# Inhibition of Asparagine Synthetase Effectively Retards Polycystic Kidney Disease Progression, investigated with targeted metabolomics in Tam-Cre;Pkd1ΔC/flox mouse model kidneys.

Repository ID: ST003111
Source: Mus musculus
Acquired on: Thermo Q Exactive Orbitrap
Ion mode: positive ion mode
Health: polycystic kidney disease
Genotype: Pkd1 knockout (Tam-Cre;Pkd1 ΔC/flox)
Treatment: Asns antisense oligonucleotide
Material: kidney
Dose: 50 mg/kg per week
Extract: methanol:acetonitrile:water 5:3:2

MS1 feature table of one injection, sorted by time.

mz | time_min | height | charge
69.495 | 3.91 | 2.7e5 | -
939.781 | 3.91 | 2.7e5 | -
276.897 | 3.91 | 2.0e5 | -
174.957 | 3.91 | 1.7e5 | -
183.991 | 3.91 | 1.4e5 | -
241.884 | 3.91 | 9.3e5 | -
259.894 | 3.91 | 6.7e5 | -
280.916 | 3.91 | 4.1e5 | -
131.023 | 3.91 | 2.1e5 | -
155.991 | 3.92 | 1.1e6 | -
114.964 | 3.92 | 9.5e5 | -
125.536 | 3.92 | 6.3e5 | -
119.523 | 3.92 | 6.2e5 | -
283.910 | 3.92 | 4.7e5 | -
77.001 | 3.92 | 3.1e5 | -
203.971 | 3.92 | 1.9e5 | -
255.232 | 3.92 | 1.2e5 | -
138.995 | 3.92 | 1.3e6 | -
109.524 | 3.92 | 1.2e6 | -
114.967 | 3.92 | 9.0e5 | -
224.012 | 3.92 | 6.7e5 | -
97.969 | 3.92 | 5.1e5 | -
96.961 | 3.92 | 2.8e5 | -
303.884 | 3.92 | 2.2e5 | -
160.970 | 3.92 | 1.9e5 | -
505.749 | 3.92 | 1.6e5 | -
88.076 | 3.92 | 1.6e5 | -
121.966 | 3.92 | 1.5e5 | -
98.014 | 3.92 | 1.2e6 | -
299.913 | 3.92 | 4.6e5 | -
143.959 | 3.92 | 4.3e5 | -
155.987 | 3.92 | 3.0e5 | -
72.937 | 3.92 | 2.9e5 | -
285.400 | 3.92 | 2.6e5 | -
128.951 | 3.92 | 2.3e5 | -
273.892 | 3.92 | 1.8e5 | -
404.816 | 3.92 | 1.5e5 | -
345.931 | 3.92 | 1.1e5 | -
107.020 | 3.93 | 9.4e5 | -
117.530 | 3.93 | 6.0e5 | -
129.536 | 3.93 | 4.7e5 | -
120.526 | 3.93 | 2.5e5 | -
89.003 | 3.93 | 2.3e5 | -
197.001 | 3.93 | 2.2e5 | -
234.460 | 3.93 | 1.9e5 | -
173.985 | 3.93 | 1.2e5 | -
139.041 | 3.93 | 4.8e5 | -
107.518 | 3.93 | 4.2e5 | -
188.000 | 3.93 | 4.0e5 | -
175.492 | 3.93 | 4.0e5 | -
329.919 | 3.93 | 3.9e5 | -
359.819 | 3.93 | 3.8e5 | -
300.921 | 3.93 | 3.5e5 | -
336.803 | 3.93 | 2.0e5 | -
405.824 | 3.93 | 1.9e5 | -
290.913 | 3.93 | 1.6e5 | -
249.939 | 3.93 | 1.3e5 | -
341.924 | 3.93 | 1.2e5 | -
127.979 | 3.94 | 3.6e5 | -
169.977 | 3.94 | 3.1e5 | -
101.011 | 3.94 | 2.2e5 | -
172.991 | 3.94 | 2.0e5 | -
119.536 | 3.94 | 1.9e5 | -
226.012 | 3.94 | 1.7e5 | -
90.005 | 3.94 | 9.4e5 | -
326.920 | 3.94 | 5.3e5 | -
183.982 | 3.94 | 4.5e5 | -
96.515 | 3.94 | 3.9e5 | -
78.500 | 3.94 | 2.7e5 | -
798.866 | 3.94 | 2.6e5 | -
288.890 | 3.94 | 2.6e5 | -
70.013 | 3.94 | 2.3e5 | -
181.993 | 3.94 | 1.9e5 | -
156.994 | 3.94 | 1.7e5 | -
114.961 | 3.94 | 1.7e5 | -
173.001 | 3.94 | 1.4e5 | -
149.988 | 3.95 | 1.1e6 | -
200.996 | 3.95 | 1.1e6 | -
89.505 | 3.95 | 1.1e6 | -
285.894 | 3.95 | 9.9e5 | -
200.000 | 3.95 | 8.2e5 | -
213.946 | 3.95 | 7.4e5 | -
108.015 | 3.95 | 5.4e5 | -
157.974 | 3.95 | 4.4e5 | -
111.530 | 3.95 | 4.0e5 | -
246.862 | 3.95 | 3.7e5 | -
247.943 | 3.95 | 3.7e5 | -
303.904 | 3.95 | 3.7e5 | -
154.986 | 3.95 | 3.4e5 | -
193.989 | 3.95 | 3.0e5 | -
264.873 | 3.95 | 2.3e5 | -
456.168 | 3.95 | 2.2e5 | -
226.966 | 3.95 | 2.2e5 | -
272.914 | 3.95 | 2.1e5 | -
337.595 | 3.95 | 1.9e5 | -
91.028 | 3.95 | 1.7e5 | -
364.798 | 3.95 | 1.6e5 | -
87.004 | 3.95 | 1.2e6 | -
169.006 | 3.95 | 3.7e5 | -
155.987 | 3.95 | 3.3e5 | -
681.361 | 3.95 | 2.2e5 | -
939.496 | 3.95 | 2.1e5 | -
78.999 | 3.95 | 1.8e5 | -
318.792 | 3.95 | 1.4e5 | -
119.957 | 3.95 | 1.3e5 | -
199.181 | 3.95 | 1.0e5 | -
163.984 | 3.96 | 2.7e5 | -
115.979 | 3.96 | 2.3e5 | -
106.520 | 3.96 | 1.3e5 | -
172.006 | 3.96 | 9.1e5 | -
98.016 | 3.96 | 4.2e5 | -
113.029 | 3.96 | 3.9e5 | -
140.981 | 3.96 | 2.7e5 | -
100.932 | 3.96 | 2.7e5 | -
129.979 | 3.96 | 2.7e5 | -
327.919 | 3.96 | 2.4e5 | -
119.516 | 3.96 | 1.6e5 | -
92.006 | 3.96 | 1.3e5 | -
133.032 | 3.96 | 1.3e5 | -
464.723 | 3.96 | 1.2e5 | -
104.522 | 3.96 | 1.2e5 | -
105.520 | 3.97 | 1.2e6 | -
142.959 | 3.97 | 5.9e5 | 1
201.991 | 3.97 | 5.8e5 | -
196.994 | 3.97 | 2.4e5 | -
199.029 | 3.97 | 2.4e5 | -
108.962 | 3.97 | 2.3e5 | -
92.014 | 3.97 | 2.0e5 | -
106.022 | 3.97 | 2.0e5 | -
113.518 | 3.97 | 1.9e5 | -
193.504 | 3.97 | 1.9e5 | -
131.023 | 3.97 | 1.9e5 | -
81.053 | 3.97 | 1.7e5 | -
152.489 | 3.97 | 1.6e5 | -
142.956 | 3.97 | 1.4e5 | -
169.997 | 3.97 | 1.3e5 | -
193.999 | 3.97 | 9.2e4 | -
287.633 | 3.97 | 9.2e5 | 2
154.995 | 3.97 | 3.8e5 | -
160.973 | 3.97 | 2.2e5 | -
251.929 | 3.97 | 1.4e5 | -
170.488 | 3.97 | 1.4e5 | -
166.991 | 3.97 | 3.6e5 | -
67.996 | 3.97 | 2.8e5 | -
138.980 | 3.97 | 2.7e5 | -
154.986 | 3.97 | 2.3e5 | -
154.979 | 3.97 | 2.3e5 | -
169.658 | 3.97 | 1.7e5 | -
252.401 | 3.97 | 1.3e5 | -
99.010 | 3.98 | 4.7e5 | -
520.340 | 3.98 | 4.5e5 | -
158.993 | 3.98 | 2.4e5 | -
238.463 | 3.98 | 2.1e5 | -
563.555 | 3.98 | 2.1e5 | -
247.468 | 3.98 | 1.8e5 | -
145.986 | 3.98 | 1.6e5 | -
170.961 | 3.98 | 1.1e5 | -
138.480 | 3.98 | 1.1e6 | -
107.020 | 3.98 | 3.8e5 | -
411.021 | 3.98 | 2.6e5 | -
155.975 | 3.98 | 2.4e5 | -
305.998 | 3.98 | 2.3e5 | -
354.932 | 3.98 | 1.7e5 | -
165.994 | 3.98 | 1.2e5 | -
235.960 | 3.98 | 1.0e5 | -
125.964 | 3.99 | 4.4e5 | -
191.001 | 3.99 | 3.5e5 | -
123.040 | 3.99 | 2.2e5 | -
99.015 | 3.99 | 1.7e5 | -
105.520 | 3.99 | 1.0e6 | -
160.964 | 3.99 | 2.8e5 | -
224.465 | 3.99 | 1.8e5 | -
234.957 | 3.99 | 1.5e5 | -
78.500 | 3.99 | 1.0e5 | -
131.976 | 3.99 | 1.0e5 | -
420.545 | 3.99 | 1.0e5 | -
233.470 | 4.00 | 1.6e5 | -
133.530 | 4.00 | 1.4e5 | -
249.593 | 4.00 | 3.4e5 | -
137.964 | 4.00 | 1.4e5 | -
167.986 | 4.00 | 1.3e5 | -
270.106 | 4.00 | 1.3e5 | -
86.006 | 4.00 | 1.2e5 | -
170.488 | 4.00 | 8.6e4 | -
364.798 | 4.00 | 8.5e4 | -
137.483 | 4.01 | 1.2e5 | -
234.459 | 4.01 | 7.2e4 | -
139.480 | 4.01 | 6.9e4 | -
275.938 | 4.01 | 6.3e4 | -
69.495 | 4.01 | 1.1e5 | -
107.020 | 4.01 | 4.6e5 | -
114.517 | 4.01 | 1.1e5 | -
149.940 | 4.01 | 1.0e5 | -
168.999 | 4.02 | 2.7e5 | -
201.976 | 4.02 | 1.1e5 | -
331.915 | 4.02 | 9.6e4 | -
503.158 | 4.02 | 9.2e4 | -
174.957 | 4.02 | 8.1e4 | -
195.993 | 4.02 | 1.3e6 | -
182.991 | 4.02 | 1.7e5 | -
